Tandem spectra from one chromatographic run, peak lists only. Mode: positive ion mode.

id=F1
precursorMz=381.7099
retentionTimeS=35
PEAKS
84.0432: 6
84.0803: 7
91.0531: 10
101.0705: 4
119.0483: 9
129.0646: 3
129.1010: 27
136.0744: 100
137.0782: 9
147.0425: 9
181.0959: 16
215.1380: 22
239.1483: 9
240.1327: 10
257.1610: 3
275.1006: 3
292.1290: 7
300.1776: 4
343.2329: 5
364.6815: 4
373.1962: 4
381.7109: 5

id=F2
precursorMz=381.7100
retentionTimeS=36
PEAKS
84.0436: 7
84.0797: 10
91.0530: 10
101.0714: 4
119.0482: 10
129.0644: 4
129.1011: 33
136.0747: 100
137.0778: 7
147.0433: 10
181.0959: 16
215.1380: 22
239.1485: 12
240.1332: 12
257.1593: 4
291.1720: 3
292.1281: 8
300.1785: 3
343.2331: 5
364.6848: 3
373.1960: 4
381.7083: 4

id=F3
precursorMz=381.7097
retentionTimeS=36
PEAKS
84.0426: 8
84.0802: 10
86.0955: 4
91.0527: 10
101.0692: 4
110.0698: 9
119.0467: 7
129.1012: 25
136.0745: 100
137.0777: 10
147.0433: 9
181.0961: 15
215.1376: 21
239.1494: 9
240.1341: 12
257.1584: 4
292.1295: 6
343.2323: 4
365.1848: 3
367.2077: 4
373.1969: 5
381.7092: 4

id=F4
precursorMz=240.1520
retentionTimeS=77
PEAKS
84.0453: 6
84.0769: 4
86.0945: 100
110.0705: 56
120.0793: 3
129.0985: 5
136.0704: 3
141.0996: 3
156.0761: 72
157.0742: 5
166.0597: 10
183.1494: 7
197.1300: 6
199.1810: 11
207.1185: 6
216.0884: 3
223.1527: 4
225.1216: 7
227.1713: 3
234.1208: 5
235.1214: 15
240.1485: 4

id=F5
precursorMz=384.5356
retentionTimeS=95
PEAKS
84.0434: 21
86.0947: 19
101.0692: 30
110.0699: 100
138.0654: 7
155.0913: 41
183.1478: 14
186.1214: 10
199.1080: 9
207.1221: 19
217.1167: 42
235.1188: 17
237.1257: 10
249.0966: 18
259.1335: 23
266.1241: 41
270.8169: 10
296.1595: 25
314.1701: 16
315.1519: 42
363.1766: 94
363.6778: 23

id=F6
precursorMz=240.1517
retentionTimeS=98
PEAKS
85.0660: 5
86.0948: 95
110.0699: 100
111.0727: 16
117.0720: 6
120.0829: 8
144.0784: 28
145.0852: 28
152.0661: 5
166.0600: 35
169.1180: 6
178.1338: 22
183.1456: 8
184.1154: 5
217.1471: 12
223.0898: 6
223.1556: 21
224.1586: 7
229.1557: 30
234.1234: 21
235.1186: 34
236.1255: 11

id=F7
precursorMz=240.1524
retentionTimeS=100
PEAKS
84.0461: 6
86.0948: 83
87.0988: 7
93.0459: 4
110.0704: 100
111.0730: 4
116.0708: 11
120.0826: 6
129.1058: 6
144.0817: 13
145.0842: 18
147.1090: 4
156.0750: 9
163.0849: 5
166.0613: 49
178.1312: 15
195.1508: 5
217.1498: 6
223.1556: 28
229.1528: 11
234.1236: 28
235.1174: 12

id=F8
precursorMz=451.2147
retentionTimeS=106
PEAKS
84.0785: 5
110.0697: 33
116.0693: 45
120.0793: 6
217.1306: 5
244.1277: 11
288.1507: 13
306.1489: 6
320.1526: 7
345.1545: 5
347.6862: 19
348.1855: 11
361.6843: 23
362.1843: 6
379.6852: 100
380.1881: 39
380.6863: 11
393.6845: 39
394.1835: 13
419.2169: 5
419.7157: 9
451.2137: 17

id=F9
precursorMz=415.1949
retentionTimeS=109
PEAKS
76.0388: 5
84.0425: 4
84.0801: 7
86.0943: 5
91.0527: 10
110.0711: 19
115.0875: 4
119.0492: 6
129.1022: 7
136.0748: 100
137.0786: 5
157.0967: 7
181.0975: 10
227.1135: 24
229.0986: 6
239.1029: 11
244.1431: 10
244.1626: 16
273.1433: 5
338.8474: 9
355.1740: 6
407.2015: 14

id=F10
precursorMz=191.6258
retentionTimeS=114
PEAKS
81.0428: 6
83.0596: 6
86.0954: 99
87.0999: 6
93.0382: 7
110.0705: 100
121.0394: 4
122.0661: 4
126.0778: 4
132.1014: 8
136.0502: 3
138.0681: 5
155.0617: 4
156.0758: 14
157.0877: 3
162.0517: 4
163.0519: 3
166.0568: 12
178.1003: 3
178.1308: 3
186.9359: 3
190.0381: 3

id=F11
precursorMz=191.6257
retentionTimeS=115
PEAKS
83.0580: 3
84.0624: 8
85.9683: 4
86.0952: 78
87.0999: 11
93.0439: 15
95.0609: 4
110.0702: 100
111.0767: 3
131.0517: 4
138.0663: 8
144.0440: 5
145.0476: 4
151.0350: 5
154.0206: 5
156.0757: 4
166.0612: 15
167.0621: 6
168.0951: 9
174.0637: 3
179.1360: 4
190.1046: 4

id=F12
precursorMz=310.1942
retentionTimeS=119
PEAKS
84.0800: 15
86.0946: 15
91.0532: 8
119.0485: 9
120.0788: 10
129.1011: 6
130.0625: 4
130.0828: 10
134.0692: 4
136.0753: 100
137.0795: 10
147.1108: 15
156.0788: 4
183.1497: 29
184.1535: 5
211.1470: 14
226.1118: 5
235.1444: 33
236.1453: 4
260.1966: 9
263.1420: 4
304.1756: 3

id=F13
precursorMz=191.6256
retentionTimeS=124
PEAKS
81.0447: 2
82.0501: 3
83.0583: 5
84.0635: 2
86.0947: 94
87.1000: 6
93.0458: 7
95.0605: 4
96.0792: 2
102.0849: 2
110.0698: 100
111.0675: 6
120.0636: 2
123.0933: 2
126.0781: 7
132.0978: 3
138.0637: 5
156.0771: 9
166.0587: 6
174.0588: 4
178.1298: 6
190.1012: 3

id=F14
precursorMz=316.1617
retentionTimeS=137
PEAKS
84.0419: 21
84.0788: 16
86.0946: 35
104.0496: 13
110.0685: 8
112.0853: 18
116.0672: 6
120.0787: 26
129.1009: 30
130.0473: 26
147.0734: 10
183.1218: 17
183.1464: 9
188.0904: 20
200.1469: 25
213.0836: 10
227.1069: 11
229.1514: 37
240.1302: 12
244.1256: 7
272.1322: 100
273.1321: 13

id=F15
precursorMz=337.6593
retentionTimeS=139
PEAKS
84.0386: 9
84.0746: 10
86.0909: 11
104.0456: 8
110.0644: 7
120.0723: 11
129.0954: 7
130.0418: 21
132.0723: 7
136.0674: 12
143.1088: 100
144.1116: 5
147.0670: 19
159.0825: 5
171.1016: 22
227.0888: 16
229.1404: 14
233.1142: 26
244.1145: 91
245.1165: 9
261.1067: 15
272.1158: 11

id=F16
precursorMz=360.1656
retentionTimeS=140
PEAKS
86.0890: 4
104.0435: 18
110.0621: 2
116.0612: 3
120.0704: 3
128.0958: 2
129.0926: 2
132.0904: 2
173.0966: 2
181.0816: 4
183.1332: 2
201.0886: 11
217.1153: 4
229.0812: 12
229.1355: 100
230.0843: 2
230.1382: 11
245.1086: 4
263.1186: 1
342.1587: 2
343.1387: 2
360.1652: 32

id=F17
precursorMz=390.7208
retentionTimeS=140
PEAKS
84.0371: 7
84.0732: 50
86.0884: 13
129.0911: 19
130.0384: 12
138.1154: 4
147.0631: 27
169.1172: 5
181.1185: 8
183.1341: 23
197.1133: 5
197.1468: 5
200.1587: 6
210.1427: 5
211.1271: 10
227.0846: 13
244.1085: 100
245.1122: 9
310.1875: 6
323.2165: 5
341.1921: 4
341.2275: 12

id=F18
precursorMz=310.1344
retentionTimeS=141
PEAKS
84.0355: 4
84.0710: 25
86.0869: 7
101.0945: 4
104.0411: 73
105.0423: 4
110.0580: 7
116.0583: 13
120.0674: 29
129.0894: 14
130.0353: 6
130.0718: 15
147.0963: 21
217.1102: 15
226.1287: 13
244.1399: 100
245.1062: 12
245.1387: 19
251.0922: 8
279.0925: 5
286.1335: 7
310.1325: 4

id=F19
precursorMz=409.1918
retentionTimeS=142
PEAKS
83.0489: 18
84.0689: 2
86.0848: 7
110.0557: 2
110.0808: 2
116.0531: 2
129.0855: 2
139.1041: 67
140.1073: 6
153.0817: 1
167.0955: 44
168.0995: 4
195.0871: 100
196.0902: 9
197.1020: 3
199.1543: 4
215.1115: 18
216.1134: 2
227.1466: 2
244.1310: 2
292.1270: 2
298.1383: 2

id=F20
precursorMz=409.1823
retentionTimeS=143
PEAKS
83.0463: 10
84.0677: 5
86.0825: 10
98.0802: 5
110.0534: 6
112.0944: 8
116.0509: 6
139.1006: 30
141.1163: 5
153.0779: 30
167.0915: 22
169.1074: 16
181.0695: 8
195.0829: 45
196.0843: 4
197.0975: 30
215.1060: 100
216.1075: 9
294.1351: 5
298.1305: 46
299.1338: 6
365.1966: 5

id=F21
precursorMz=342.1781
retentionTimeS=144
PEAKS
86.0803: 11
132.0782: 1
183.1165: 9
211.1066: 11
212.1104: 1
229.1139: 100
230.1168: 10
231.1193: 1
342.1782: 19

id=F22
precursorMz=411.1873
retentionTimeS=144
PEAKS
83.0446: 5
86.0806: 5
98.0786: 4
110.0512: 3
112.0912: 7
116.0488: 6
139.0978: 17
141.1134: 4
153.0744: 21
154.0772: 3
167.0866: 14
169.1028: 17
181.0652: 6
195.0772: 22
197.0930: 29
215.1003: 100
216.1037: 8
294.1295: 6
298.1233: 51
299.1263: 8
365.1901: 6
411.1872: 26

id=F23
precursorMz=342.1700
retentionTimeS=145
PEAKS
86.0784: 14
116.0471: 1
126.0306: 1
132.0735: 1
178.0986: 2
183.1119: 13
184.1156: 1
185.1273: 2
199.1404: 1
211.1010: 13
213.1183: 1
229.1081: 100
230.1110: 10
231.1156: 1
245.1385: 2
342.1701: 23

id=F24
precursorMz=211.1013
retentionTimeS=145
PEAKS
86.0785: 12
98.0395: 4
114.0673: 2
127.0597: 1
138.0984: 5
153.0336: 1
154.0420: 10
155.0475: 1
155.1222: 2
183.1119: 11
184.1140: 1
211.1013: 100

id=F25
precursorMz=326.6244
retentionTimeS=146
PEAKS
84.0228: 7
86.0745: 40
101.0448: 3
115.0559: 3
116.0405: 2
130.0172: 18
147.0393: 24
169.0915: 27
170.0937: 2
183.1040: 2
185.1185: 43
186.1219: 4
191.0984: 4
197.0787: 15
198.0797: 2
211.0904: 3
213.1068: 20
227.0460: 16
244.0687: 100
245.0718: 12
310.1345: 15
311.1408: 2

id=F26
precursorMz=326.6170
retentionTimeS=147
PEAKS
84.0209: 11
86.0724: 41
101.0426: 3
110.0408: 7
116.0385: 15
130.0138: 14
147.0357: 26
166.0151: 4
169.0873: 21
185.1140: 40
186.1186: 4
197.0732: 14
209.0459: 8
210.0462: 4
213.1014: 17
227.0393: 16
244.0631: 100
245.0646: 11
310.1293: 11
311.1311: 5
322.1008: 5
323.1060: 5

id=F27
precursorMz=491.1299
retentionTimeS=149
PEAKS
86.0680: 3
119.0098: 2
120.0418: 5
136.0318: 23
137.0340: 1
183.0905: 1
199.0433: 3
211.0756: 2
217.0642: 3
227.0304: 2
229.0815: 100
230.0838: 10
231.0877: 1
235.0690: 10
236.0715: 2
245.0504: 4
263.0540: 6
264.0588: 1
328.1212: 1
344.0724: 8
374.0508: 3

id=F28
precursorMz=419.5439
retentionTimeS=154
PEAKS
86.0582: 5
120.0280: 6
127.0303: 7
133.0016: 6
138.0665: 2
155.0134: 21
183.0689: 12
211.0508: 2
212.9931: 11
217.0392: 19
218.0392: 2
230.0129: 100
231.0163: 10
240.0654: 3
245.0211: 12
252.0235: 9
337.0760: 34
338.0794: 6
365.0591: 27
366.0611: 5
399.0304: 10
400.0318: 3

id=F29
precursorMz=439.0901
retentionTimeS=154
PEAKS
86.0562: 47
98.0147: 5
116.0164: 27
120.0256: 5
125.9968: 5
169.0544: 3
183.0647: 46
184.0686: 6
185.0785: 5
197.0374: 5
211.0469: 100
212.0499: 8
213.0606: 9
229.0485: 38
230.0504: 3
296.0983: 5
324.0793: 57
325.0851: 7
326.0572: 39
327.0595: 7
342.0778: 6
439.0891: 88

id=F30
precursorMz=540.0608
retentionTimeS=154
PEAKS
86.0561: 21
125.9966: 4
141.0361: 9
155.0457: 11
167.0408: 4
183.0281: 9
183.0645: 12
195.0234: 5
200.0472: 72
201.0500: 7
211.0457: 11
215.0399: 100
216.0430: 10
228.0293: 18
294.0452: 5
308.0552: 8
312.0473: 4
316.0417: 8
391.0546: 4
409.0560: 8
418.0476: 5
537.0551: 7

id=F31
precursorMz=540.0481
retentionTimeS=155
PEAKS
86.0542: 19
120.0218: 5
125.9929: 5
141.0333: 7
155.0430: 13
183.0221: 8
183.0612: 14
195.0169: 6
200.0426: 59
201.0444: 7
211.0410: 10
215.0351: 100
216.0361: 9
228.0239: 16
229.0440: 5
294.0396: 4
308.0493: 7
316.0347: 6
391.0421: 4
409.0452: 7
418.0363: 5
537.0398: 5

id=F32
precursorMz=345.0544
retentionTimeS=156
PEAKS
86.0542: 28
87.0579: 3
95.0129: 5
107.0085: 2
110.0172: 100
111.0191: 6
116.0134: 36
137.9975: 8
165.9814: 7
178.0475: 34
183.0608: 8
211.0422: 3
217.0452: 2
223.0471: 49
224.0516: 4
229.0435: 64
234.0104: 8
251.0287: 72
252.0312: 10
319.0598: 4
324.0764: 2
330.0336: 4

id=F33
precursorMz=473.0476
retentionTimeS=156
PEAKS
86.0542: 1
120.0217: 6
183.0596: 2
211.0414: 1
217.0281: 16
218.0323: 2
229.0436: 100
230.0463: 11
231.0496: 1
245.0098: 12
246.0133: 2
263.0108: 1
342.0153: 2
376.0409: 8
377.0457: 1
473.0475: 9

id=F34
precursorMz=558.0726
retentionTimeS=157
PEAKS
86.0556: 1
98.0151: 2
120.0239: 1
125.9969: 2
166.0097: 1
167.0400: 1
171.0692: 2
195.0230: 1
199.0530: 4
229.0492: 3
230.0502: 1
263.0177: 21
264.0201: 4
296.0596: 1
326.0571: 2
327.0584: 2
360.0261: 100
361.0280: 21
362.0299: 3

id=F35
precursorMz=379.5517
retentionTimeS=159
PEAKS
84.0093: 22
102.0125: 74
116.0203: 18
118.0367: 90
120.0312: 39
129.9977: 14
143.0582: 58
147.0159: 17
169.0296: 16
171.0413: 62
194.0426: 14
199.0235: 20
213.0725: 17
217.0443: 100
227.0086: 80
229.0229: 32
244.0261: 23
245.0275: 74
246.0293: 14
268.0530: 48
326.0341: 15
344.0399: 74

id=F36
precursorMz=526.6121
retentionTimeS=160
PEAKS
86.0623: 13
116.0255: 3
120.0331: 5
127.0364: 24
155.0204: 21
169.0665: 4
171.0450: 2
183.0771: 2
217.0482: 2
229.0660: 100
230.0679: 8
245.0339: 2
274.0502: 3
284.0273: 3
302.0327: 8
376.0760: 7
399.0475: 3
413.0733: 2
442.0925: 5
461.0945: 2
470.0919: 3
526.6140: 4

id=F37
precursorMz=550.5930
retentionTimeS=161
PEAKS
86.0636: 4
116.0271: 5
120.0362: 8
127.0385: 7
133.0117: 5
136.0256: 30
155.0243: 19
183.0819: 12
213.0076: 9
217.0538: 14
229.0714: 5
230.0294: 100
231.0310: 12
235.0585: 16
240.0820: 4
245.0396: 10
252.0421: 6
263.0439: 9
326.0883: 7
337.1006: 12
360.0607: 5
365.0849: 18

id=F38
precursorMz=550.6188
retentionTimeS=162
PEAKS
86.0684: 4
116.0332: 5
120.0423: 5
127.0462: 5
133.0183: 5
136.0321: 31
155.0318: 18
183.0906: 12
213.0195: 10
217.0652: 16
229.0802: 4
230.0403: 100
231.0430: 13
235.0688: 16
245.0495: 10
252.0554: 5
263.0557: 8
326.1033: 6
337.1153: 12
360.0775: 4
365.1024: 15
366.1055: 4

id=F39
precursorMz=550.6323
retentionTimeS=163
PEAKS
86.0707: 7
116.0354: 12
120.0451: 9
127.0486: 6
133.0214: 5
136.0353: 35
155.0344: 18
183.0945: 16
213.0236: 10
217.0710: 17
229.0885: 7
230.0457: 100
231.0448: 15
235.0749: 21
245.0539: 15
252.0613: 7
261.0483: 5
263.0636: 11
326.1125: 11
337.1228: 13
365.1128: 20
366.1123: 6

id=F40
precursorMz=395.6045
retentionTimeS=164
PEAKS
86.0723: 22
116.0386: 24
120.0477: 59
132.0438: 13
136.0377: 100
137.0350: 15
145.0376: 14
148.0357: 11
155.0405: 15
168.0351: 16
203.0263: 23
217.0383: 24
217.0759: 37
229.0318: 11
229.0934: 74
233.0665: 28
239.0644: 18
245.0621: 40
261.0522: 24
302.0688: 23
383.1292: 15
394.0608: 13

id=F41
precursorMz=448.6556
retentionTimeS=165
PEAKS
84.0234: 29
86.0759: 48
101.0451: 18
116.0414: 100
120.0499: 51
126.0239: 15
127.0502: 10
136.0432: 38
137.0461: 12
155.0436: 13
167.0780: 12
171.1074: 30
199.0936: 19
217.0815: 32
218.0805: 12
227.0448: 20
229.0960: 44
235.0836: 14
245.0682: 26
342.1001: 22
384.1311: 15
399.1002: 14

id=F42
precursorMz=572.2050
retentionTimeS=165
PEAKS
86.0745: 34
110.0435: 32
116.0410: 100
120.0504: 56
169.0919: 20
171.1063: 26
183.1033: 17
187.0615: 80
197.0788: 61
199.0925: 16
211.0887: 16
215.0513: 22
215.0852: 74
217.0780: 29
229.0981: 30
230.0563: 18
245.0630: 15
344.0963: 24
376.1310: 21
473.1601: 71
474.1634: 31
572.2027: 80

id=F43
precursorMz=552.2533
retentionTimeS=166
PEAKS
86.0770: 18
98.0382: 5
116.0437: 2
126.0279: 3
183.1080: 30
184.1117: 2
200.0919: 2
211.0971: 35
212.0995: 5
229.1034: 100
230.0620: 3
230.1062: 13
306.1497: 2
324.1565: 30
325.1584: 7
326.1357: 5
342.1606: 11
343.1644: 2
421.1868: 3
439.1938: 9
440.1939: 2
552.2535: 84

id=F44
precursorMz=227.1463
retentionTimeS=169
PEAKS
86.0847: 68
87.0878: 2
96.8977: 1
97.0483: 3
114.0239: 3
114.0752: 21
140.0889: 3
154.1393: 17
170.0778: 2
175.0968: 2
181.0630: 2
182.1300: 11
183.1341: 10
198.0835: 2
199.1556: 11
200.1568: 6
207.0737: 3
227.1465: 100

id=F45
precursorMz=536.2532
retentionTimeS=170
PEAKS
86.0867: 6
98.0503: 2
116.0587: 3
120.0688: 3
126.0401: 2
183.0936: 6
183.1290: 2
195.0938: 5
197.1068: 3
211.1238: 2
215.1158: 2
217.1103: 2
227.0778: 2
229.1306: 34
230.1343: 3
244.1046: 2
308.1297: 5
326.1731: 100
327.1772: 17
328.1830: 2
344.1508: 2
409.2061: 2

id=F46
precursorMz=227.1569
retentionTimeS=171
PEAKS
86.0901: 58
87.0929: 21
98.0877: 10
107.0414: 12
114.0791: 20
124.0292: 11
154.1459: 17
156.1528: 9
159.0785: 19
160.0660: 9
180.0974: 15
181.0910: 10
182.0989: 12
182.1540: 12
183.0790: 10
199.1648: 29
227.1547: 100

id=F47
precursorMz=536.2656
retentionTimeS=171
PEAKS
86.0890: 12
116.0607: 4
120.0702: 14
126.0417: 3
169.1192: 5
183.1006: 6
183.1345: 5
195.0955: 6
201.1061: 3
211.1256: 5
215.1208: 15
217.1168: 3
229.1360: 40
230.1422: 3
244.1086: 4
245.1051: 5
306.1918: 4
308.1327: 7
326.1816: 100
327.1833: 18
342.1467: 3
344.1620: 4

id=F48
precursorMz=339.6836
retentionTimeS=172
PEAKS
86.0905: 21
116.0627: 72
117.0650: 3
120.0485: 4
120.0724: 3
129.0618: 4
156.0668: 6
167.0655: 6
168.0702: 4
183.0811: 5
184.0874: 4
185.0956: 22
186.0975: 3
194.1022: 4
195.0816: 15
197.0942: 4
212.1053: 100
213.1093: 18
223.0747: 9
240.0977: 5
280.1626: 4
325.1842: 20

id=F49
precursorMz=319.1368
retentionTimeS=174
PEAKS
86.0978: 7
120.0825: 4
132.0546: 14
133.0376: 6
136.0494: 9
160.0488: 40
161.0494: 3
166.0836: 5
178.0586: 73
187.0568: 4
188.0452: 4
190.0897: 5
192.0800: 5
195.1149: 5
205.0691: 22
206.0538: 33
273.1314: 100
274.1353: 11
275.1390: 8
294.1745: 3
305.1067: 6
319.1375: 54

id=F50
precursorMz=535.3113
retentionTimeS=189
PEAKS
86.0961: 4
120.0784: 4
126.0573: 5
138.0524: 4
140.0673: 5
180.1010: 69
181.1050: 5
182.1155: 13
194.1160: 28
196.1693: 20
215.1360: 4
229.1539: 8
237.1941: 13
265.1900: 40
266.1897: 7
293.1858: 100
294.1877: 9
321.1815: 31
322.1887: 4
418.2379: 6
532.2834: 5
535.3096: 14

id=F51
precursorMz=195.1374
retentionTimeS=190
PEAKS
81.0700: 100
91.0560: 47
93.0696: 69
95.0824: 60
99.0799: 47
100.0754: 42
105.0706: 40
109.0768: 49
113.0662: 40
123.0809: 65
133.0157: 49
135.0469: 60
149.1319: 45
151.1073: 62
180.1018: 25
183.0264: 51

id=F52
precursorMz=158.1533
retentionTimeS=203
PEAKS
88.9835: 11
132.0388: 8
138.0451: 12
158.1551: 100

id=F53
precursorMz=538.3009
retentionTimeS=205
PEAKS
86.0948: 6
136.0733: 5
144.0767: 5
153.1023: 4
154.0646: 5
156.0784: 9
169.0754: 98
170.0816: 14
181.0953: 18
182.1023: 3
183.0912: 13
215.1402: 11
239.1523: 10
240.1618: 4
267.1466: 3
279.1432: 7
296.1768: 6
307.1451: 8
395.2284: 100
396.2324: 15
397.2329: 4
538.3013: 31

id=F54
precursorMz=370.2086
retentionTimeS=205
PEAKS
86.0945: 23
132.0551: 5
160.0505: 33
178.0593: 46
179.0618: 5
183.1474: 14
188.0441: 16
200.1396: 6
206.0566: 18
207.0563: 6
211.1460: 9
217.0716: 5
229.1557: 75
230.1606: 12
231.0837: 7
242.1381: 5
255.1276: 5
271.0740: 5
273.1319: 82
274.1380: 16
301.1283: 100
302.1284: 10

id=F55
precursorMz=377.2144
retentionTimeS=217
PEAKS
104.0511: 6
120.0771: 23
125.0691: 7
134.0601: 4
139.9981: 5
166.0826: 12
172.0304: 5
183.1090: 5
186.1187: 5
229.1592: 8
267.0785: 5
275.1149: 5
275.1386: 5
278.0114: 5
293.0801: 5
298.1690: 4
332.1179: 4
345.7009: 6
353.1216: 6
357.0770: 5
375.2146: 6
377.2162: 100

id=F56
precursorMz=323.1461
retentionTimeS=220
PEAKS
110.0679: 5
120.0804: 6
146.0616: 5
166.0578: 3
180.0109: 4
181.1047: 4
184.0786: 6
207.1082: 7
239.1305: 5
244.1361: 4
251.1262: 6
259.1901: 5
261.1159: 5
263.1263: 3
263.1552: 4
293.0974: 5
299.0418: 4
307.1091: 5
317.1059: 4
321.1494: 4
321.2131: 7
323.1472: 100

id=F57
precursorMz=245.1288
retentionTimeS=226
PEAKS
79.0559: 19
81.0532: 20
84.0416: 20
98.0573: 52
112.0872: 16
120.0801: 76
121.0749: 24
134.0832: 14
138.0908: 20
154.0712: 88
172.1064: 19
181.0974: 13
192.0775: 25
198.1296: 35
209.0545: 17
217.1297: 14
220.1193: 21
226.1751: 28
245.1300: 100

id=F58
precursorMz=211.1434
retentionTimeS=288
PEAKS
85.1005: 7
87.0949: 4
98.0636: 11
114.0871: 6
131.0704: 7
138.1158: 4
141.1273: 6
157.0774: 5
166.1225: 4
183.1511: 12
211.1412: 100

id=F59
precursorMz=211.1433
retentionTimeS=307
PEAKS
86.0948: 12
98.0572: 4
98.9912: 5
102.9677: 5
109.0725: 6
114.1471: 3
127.0851: 5
148.0490: 6
154.0706: 3
171.0448: 4
183.1179: 4
183.1471: 12
211.1456: 100

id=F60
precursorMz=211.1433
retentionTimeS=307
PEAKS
86.0957: 11
114.0905: 9
114.9813: 6
117.9958: 9
122.0840: 7
126.0779: 8
138.1262: 10
153.0674: 11
154.0686: 6
170.9166: 7
172.9266: 9
184.1439: 8
185.0750: 13
185.1617: 6
193.9514: 8
198.1267: 8
211.1454: 100

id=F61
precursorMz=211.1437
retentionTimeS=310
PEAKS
86.0951: 3
97.0551: 6
98.0541: 6
114.0816: 6
115.0932: 9
125.9814: 9
139.9812: 10
154.0810: 7
183.1417: 5
183.1572: 7
184.1529: 7
189.0001: 6
206.9079: 6
211.1415: 100

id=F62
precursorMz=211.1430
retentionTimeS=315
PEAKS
86.0936: 23
87.0767: 5
114.0884: 4
125.9812: 3
145.0106: 6
153.0616: 3
179.1066: 6
183.1439: 4
186.9336: 4
198.0454: 8
211.1404: 100

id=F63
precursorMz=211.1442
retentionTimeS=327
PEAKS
86.0980: 16
90.8995: 6
98.0599: 25
113.0663: 12
136.0401: 8
144.0852: 11
144.9830: 5
151.0789: 4
154.0710: 6
155.1514: 6
164.0783: 6
187.0984: 11
211.1457: 100

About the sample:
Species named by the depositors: Homo sapiens
Acquired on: maXis
Medium: tryptic soy broth
Setting: aerobic
Method: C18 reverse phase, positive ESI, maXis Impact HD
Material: culture supernatant
Extract: SPE, 100% methanol elution
Strain: Streptococcus sp. SR1
Project: HMP cultures full set
Accession: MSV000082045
